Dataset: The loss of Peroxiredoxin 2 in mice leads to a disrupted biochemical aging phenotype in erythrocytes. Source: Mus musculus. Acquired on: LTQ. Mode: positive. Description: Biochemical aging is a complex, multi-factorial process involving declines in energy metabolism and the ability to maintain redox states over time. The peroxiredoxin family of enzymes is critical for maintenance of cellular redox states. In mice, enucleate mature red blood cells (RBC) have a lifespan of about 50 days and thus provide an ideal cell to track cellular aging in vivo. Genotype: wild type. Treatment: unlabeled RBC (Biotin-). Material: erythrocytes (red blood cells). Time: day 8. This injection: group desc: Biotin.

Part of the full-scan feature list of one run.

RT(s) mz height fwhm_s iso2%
353 366.1 1.4e4 6 -
353 290.2 1.3e4 7 -
353 322.3 1.3e4 9 -
353 242.3 1.2e4 12 -
353 559.7 1.2e4 3 -
353 216.2 1.1e4 11 -
353 634.6 1.1e4 3 -
353 517.4 1.1e4 8 -
353 514.0 1.0e4 2 -
353 630.5 9.9e3 4 -
353 334.2 9.6e3 4 -
353 744.0 9.1e3 4 -
353 518.3 8.4e3 7 -
353 590.4 7.9e3 3 -
353 825.4 6.5e4 2 -
353 794.5 4.8e4 2 -
353 807.1 4.2e4 3 -
353 464.0 3.2e4 3 -
353 624.1 3.0e4 4 -
353 773.3 2.6e4 5 -
353 625.5 2.5e4 4 -
353 626.3 2.3e4 3 -
353 178.1 2.2e4 4 -
353 475.4 2.1e4 3 -
353 911.6 1.7e4 4 -
353 493.3 1.7e4 2 -
353 864.5 1.6e4 4 -
353 188.1 1.3e4 5 -
353 718.6 1.1e4 4 -
353 340.7 9.8e3 6 -
353 193.3 9.5e3 4 -
353 771.9 8.6e3 4 -
353 473.4 8.5e3 3 -
354 383.4 6.1e4 3 -
354 824.6 5.5e4 4 -
354 403.5 4.5e4 2 -
354 519.5 2.7e4 3 -
354 870.6 2.0e4 3 -
354 310.3 1.9e4 5 -
354 227.1 1.7e4 4 -
354 303.3 1.7e4 7 -
354 241.2 1.6e4 7 -
354 513.4 1.5e4 4 -
354 211.2 1.4e4 5 -
354 275.3 1.3e4 7 -
354 726.4 1.1e4 6 -
354 243.1 1.0e4 7 -
354 875.1 9.4e3 3 -
354 914.0 9.0e3 3 -
354 773.9 8.0e3 4 -
354 491.6 5.1e4 3 -
354 405.2 4.0e4 2 -
354 404.3 3.8e4 2 -
354 389.3 3.3e4 5 -
354 818.7 2.9e4 2 -
354 636.4 1.4e4 2 -
354 898.8 1.1e4 2 -
354 266.2 1.1e4 4 -
354 837.4 9.0e3 4 -
355 384.3 7.1e4 3 -
355 777.5 4.2e4 2 -
355 776.6 2.3e4 5 -
355 476.2 2.2e4 2 -
355 459.4 1.6e4 2 -
355 920.6 8.1e3 4 -
355 896.7 1.8e4 4 -
356 876.5 1.4e4 2 -
356 843.5 1.1e4 2 -
356 548.1 1.0e4 2 -
356 663.5 8.2e3 2 -
356 946.6 8.4e3 3 -
356 254.2 7.8e3 3 -
357 955.6 1.3e4 2 -
357 213.4 1.0e4 4 -
357 388.5 9.4e3 3 -
357 225.2 9.0e3 4 -
357 940.8 1.4e4 2 -
357 702.3 1.1e4 3 -
357 956.1 9.4e3 3 -
357 858.6 7.5e3 2 -
358 384.2 5.3e4 3 -
358 723.7 9.8e3 2 -
358 230.2 7.8e3 3 -
359 338.4 6.8e4 3 15
359 731.5 4.5e4 2 -
359 467.5 1.2e4 2 -
359 873.3 2.4e4 3 -
360 794.6 4.7e4 3 -
360 830.5 2.9e4 2 -
360 637.6 2.6e4 3 -
360 514.2 1.9e4 3 -
360 955.2 1.7e4 2 -
360 864.7 1.5e4 5 -
360 820.5 1.5e4 3 -
360 524.0 6.0e4 4 -
360 799.7 5.5e4 3 -
360 821.1 5.2e4 2 -
360 459.3 2.7e4 5 -
360 489.3 2.3e4 2 -
360 926.3 2.3e4 3 -
